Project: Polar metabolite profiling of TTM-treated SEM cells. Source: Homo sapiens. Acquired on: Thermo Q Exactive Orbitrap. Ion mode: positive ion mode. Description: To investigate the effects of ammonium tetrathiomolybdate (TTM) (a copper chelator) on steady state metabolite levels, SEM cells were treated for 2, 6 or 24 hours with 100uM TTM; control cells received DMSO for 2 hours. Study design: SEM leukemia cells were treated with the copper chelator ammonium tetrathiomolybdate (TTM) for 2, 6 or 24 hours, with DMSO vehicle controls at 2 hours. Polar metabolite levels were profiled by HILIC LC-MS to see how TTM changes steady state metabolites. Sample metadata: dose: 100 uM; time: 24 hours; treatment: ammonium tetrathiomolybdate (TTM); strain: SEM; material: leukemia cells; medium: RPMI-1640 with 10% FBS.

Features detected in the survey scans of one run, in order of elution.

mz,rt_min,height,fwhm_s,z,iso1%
238.119,3.12,3.7e5,45,-,-
233.093,3.12,1.9e5,25,-,-
472.917,3.12,1.9e5,10,-,-
116.107,3.12,1.5e5,81,-,-
96.064,3.12,1.5e5,12,-,-
142.050,3.12,1.4e5,10,-,-
117.114,3.12,1.4e5,30,-,-
277.201,3.12,1.4e5,13,-,-
286.093,3.12,1.2e5,10,-,-
403.307,3.12,1.2e5,35,-,-
246.098,3.12,1.2e5,13,-,-
170.045,3.14,7.8e5,14,-,-
193.061,3.14,2.9e5,24,-,-
238.072,3.14,2.5e5,75,-,-
230.066,3.14,1.8e5,14,-,-
253.119,3.14,1.7e5,28,-,-
311.124,3.14,1.6e5,18,-,-
119.090,3.14,1.5e5,73,-,-
282.098,3.14,1.4e5,16,-,-
259.093,3.14,1.2e5,8,-,-
267.098,3.16,3.4e5,66,-,-
87.092,3.16,2.3e5,23,-,-
142.087,3.16,2.2e5,15,-,-
185.120,3.16,2.1e5,8,-,-
125.108,3.16,1.7e5,10,-,-
136.062,3.16,1.6e5,8,-,-
247.167,3.16,1.6e5,82,-,-
271.129,3.16,1.4e5,13,-,-
300.108,3.16,1.4e5,16,-,-
154.098,3.18,2.8e5,22,-,-
194.085,3.18,1.6e5,13,-,-
185.076,3.20,2.9e5,6,-,-
351.026,3.20,2.6e5,23,-,-
910.852,3.20,2.5e5,21,-,-
401.185,3.20,2.3e5,11,-,-
311.074,3.20,2.2e5,8,-,-
368.426,3.20,1.8e5,136,-,-
176.092,3.20,1.6e5,15,-,-
278.146,3.20,1.6e5,13,-,-
263.070,3.21,7.3e5,25,-,-
